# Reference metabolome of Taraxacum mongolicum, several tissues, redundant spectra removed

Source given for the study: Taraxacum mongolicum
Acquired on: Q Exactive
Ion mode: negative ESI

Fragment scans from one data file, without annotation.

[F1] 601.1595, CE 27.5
**+++ [> 50 %]** 90.985
**++ [10–50 %]** 59.012; 71.012; 96.959; 217.123; 261.113; 353.106
**+ [≤ 10 %]** 73.028; 89.023; 101.023; 113.023

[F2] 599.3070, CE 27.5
**+++ [> 50 %]** 173.117; 263.129
**++ [10–50 %]** 73.028
**+ [≤ 10 %]** 96.959; 127.112; 174.121; 219.138

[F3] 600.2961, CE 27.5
**+++ [> 50 %]** 96.959; 128.034; 143.045; 254.078; 272.089
**++ [10–50 %]** 58.028; 74.023; 99.055; 146.045; 179.046; 210.088; 600.295
**+ [≤ 10 %]** 86.023; 87.055; 135.055; 153.066; 273.092; 327.200

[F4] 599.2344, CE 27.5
**+++ [> 50 %]** 87.007
**++ [10–50 %]** 59.012; 71.012; 96.959
**+ [≤ 10 %]** 89.023; 101.023; 101.060; 113.023; 119.034; 179.055; 213.092; 437.145; 519.203

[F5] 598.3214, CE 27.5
**+++ [> 50 %]** 84.008
**++ [10–50 %]** 82.953; 84.950; 152.995; 277.218
**+ [≤ 10 %]** 59.013; 71.013; 71.070; 71.074; 78.958; 83.024; 103.919; 201.859; 277.061; 278.221; 508.153; 538.276; 571.956

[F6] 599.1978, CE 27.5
**+++ [> 50 %]** 115.003; 319.118; 377.124; 437.145
**++ [10–50 %]** 59.013; 71.012; 85.028; 87.007; 99.007; 111.008; 139.003; 157.013; 175.024; 231.140; 275.128; 337.129; 419.134; 539.177

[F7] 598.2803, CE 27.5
**+++ [> 50 %]** 143.045; 306.077
**++ [10–50 %]** 74.023; 96.959; 99.055; 128.034; 160.006; 210.088; 254.078; 272.089; 288.066
**+ [≤ 10 %]** 58.029; 59.012; 86.024; 177.033; 179.046; 307.080; 598.280

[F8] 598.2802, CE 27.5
**+++ [> 50 %]** 96.959; 128.034; 143.045; 272.089
**++ [10–50 %]** 58.028; 74.023; 86.024; 99.055; 179.045; 210.088; 254.078; 598.280
**+ [≤ 10 %]** 109.040; 135.055; 146.045; 153.066; 167.082; 273.092

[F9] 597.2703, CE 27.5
**+++ [> 50 %]** 284.032
**++ [10–50 %]** 256.037; 285.037
**+ [≤ 10 %]** 597.270

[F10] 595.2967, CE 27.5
**+++ [> 50 %]** 59.013; 551.307
**++ [10–50 %]** 71.013; 101.023; 552.311
**+ [≤ 10 %]** 73.028; 85.028; 87.007; 96.959; 113.023; 197.117; 431.265; 533.296

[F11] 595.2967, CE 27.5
**+++ [> 50 %]** 59.012; 551.307
**++ [10–50 %]** 71.013; 96.959; 101.023; 120.995; 552.310; 595.295
**+ [≤ 10 %]** 73.028; 85.028; 87.007; 89.023; 113.023; 149.008; 431.264; 533.296

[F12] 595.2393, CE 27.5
**+++ [> 50 %]** 119.049; 163.039
**++ [10–50 %]** 59.012; 227.128; 595.239
**+ [≤ 10 %]** 73.028; 83.013; 101.023; 287.149

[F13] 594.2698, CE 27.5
**+++ [> 50 %]** 128.034; 143.045; 254.078; 272.089; 594.270
**++ [10–50 %]** 58.028; 59.013; 74.023; 86.023; 96.959; 99.055; 135.055; 146.045; 179.045; 210.088; 247.137; 576.259
**+ [≤ 10 %]** 465.226

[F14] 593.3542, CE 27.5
**+++ [> 50 %]** 59.012
**++ [10–50 %]** 71.013; 80.964; 85.028; 113.023; 489.343; 507.353
**+ [≤ 10 %]** 73.028; 79.956; 89.023; 94.980; 101.023; 225.006; 285.041; 345.302; 490.348

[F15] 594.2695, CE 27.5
**+++ [> 50 %]** 128.034; 143.045; 254.078; 272.089; 594.270
**++ [10–50 %]** 58.028; 59.012; 74.023; 86.023; 99.055; 135.055; 146.045; 179.045; 210.088; 247.137; 576.259
**+ [≤ 10 %]** 96.959; 167.082

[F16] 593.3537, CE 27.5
**+++ [> 50 %]** 59.012
**++ [10–50 %]** 489.343; 507.353
**+ [≤ 10 %]** 71.013; 85.028; 101.023; 113.024; 261.113; 345.301; 490.346

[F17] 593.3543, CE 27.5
**+++ [> 50 %]** 59.013; 489.344
**++ [10–50 %]** 71.013; 345.300; 507.353
**+ [≤ 10 %]** 83.013; 85.028; 101.023; 113.023; 177.018; 490.346

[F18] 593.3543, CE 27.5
**+++ [> 50 %]** 59.012
**++ [10–50 %]** 71.013; 78.958; 85.028; 96.959; 113.023; 489.342; 507.353
**+ [≤ 10 %]** 61.987; 73.028; 83.012; 89.023; 101.023; 112.987; 161.044; 285.039; 345.301; 490.346

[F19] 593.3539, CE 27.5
**+++ [> 50 %]** 59.013; 489.343
**++ [10–50 %]** 71.013; 507.353
**+ [≤ 10 %]** 73.028; 85.028; 101.023; 113.023; 345.300; 490.346

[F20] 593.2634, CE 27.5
**+++ [> 50 %]** 80.964; 593.263
**++ [10–50 %]** 79.956; 94.980; 164.985; 225.007
**+ [≤ 10 %]** 59.013; 71.012; 78.985; 85.028; 87.008; 106.980; 122.975; 134.974; 148.991; 152.985; 206.997

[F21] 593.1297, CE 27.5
**+++ [> 50 %]** 121.028; 209.045
**++ [10–50 %]** 80.964
**+ [≤ 10 %]** 122.032; 165.018; 293.212; 549.101; 593.132

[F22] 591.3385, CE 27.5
**+++ [> 50 %]** 59.013; 80.964; 487.327
**++ [10–50 %]** 61.987; 71.012; 101.023; 225.007; 505.339
**+ [≤ 10 %]** 73.028; 79.956; 85.028; 89.023; 94.979; 113.023; 141.066; 143.107; 164.985; 343.284

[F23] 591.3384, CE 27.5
**+++ [> 50 %]** 59.012
**++ [10–50 %]** 71.012; 85.028; 101.023; 113.023; 161.045; 487.327; 505.336
**+ [≤ 10 %]** 71.049; 73.028; 80.964; 89.023; 96.959; 192.958; 253.092; 309.207; 488.326; 547.343

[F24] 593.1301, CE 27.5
**+++ [> 50 %]** 121.028; 209.045
**+ [≤ 10 %]** 549.104; 593.130

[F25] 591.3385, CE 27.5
**+++ [> 50 %]** 59.013; 487.328
**++ [10–50 %]** 71.013; 101.023; 505.338
**+ [≤ 10 %]** 73.028; 80.964; 83.013; 85.028; 87.007; 89.023; 96.959; 113.023; 119.034; 143.107; 309.208; 343.285; 488.329

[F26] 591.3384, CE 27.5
**+++ [> 50 %]** 59.012
**++ [10–50 %]** 71.012; 101.023; 107.049; 113.023; 173.021; 213.149; 487.328; 505.338
**+ [≤ 10 %]** 61.987; 73.028; 85.028; 89.023; 96.959; 317.067; 335.073; 488.331; 531.217

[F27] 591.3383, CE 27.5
**+++ [> 50 %]** 59.012
**++ [10–50 %]** 71.013; 113.023; 487.328; 505.337
**+ [≤ 10 %]** 61.987; 69.033; 73.028; 85.028; 89.023; 96.959; 101.023; 135.044; 161.023; 179.034; 234.076; 304.975; 343.284

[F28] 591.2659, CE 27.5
**+++ [> 50 %]** 343.212
**++ [10–50 %]** 59.012; 85.028; 96.959; 171.102; 547.274
**+ [≤ 10 %]** 71.012; 73.028; 89.023; 95.049; 101.023; 209.117; 211.133; 221.118; 229.144; 239.129; 285.041; 344.216

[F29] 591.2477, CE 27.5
**+++ [> 50 %]** 80.964; 591.248
**++ [10–50 %]** 79.956; 94.980; 164.985; 225.007
**+ [≤ 10 %]** 59.012; 71.013; 78.985; 85.028; 106.980; 122.974; 134.975; 148.990; 152.985

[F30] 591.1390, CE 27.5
**+++ [> 50 %]** 96.959
**++ [10–50 %]** 59.013; 71.013; 73.028; 101.023; 133.029; 161.024; 505.139; 547.149; 591.137
**+ [≤ 10 %]** 85.028; 89.023; 113.023; 235.134; 467.192
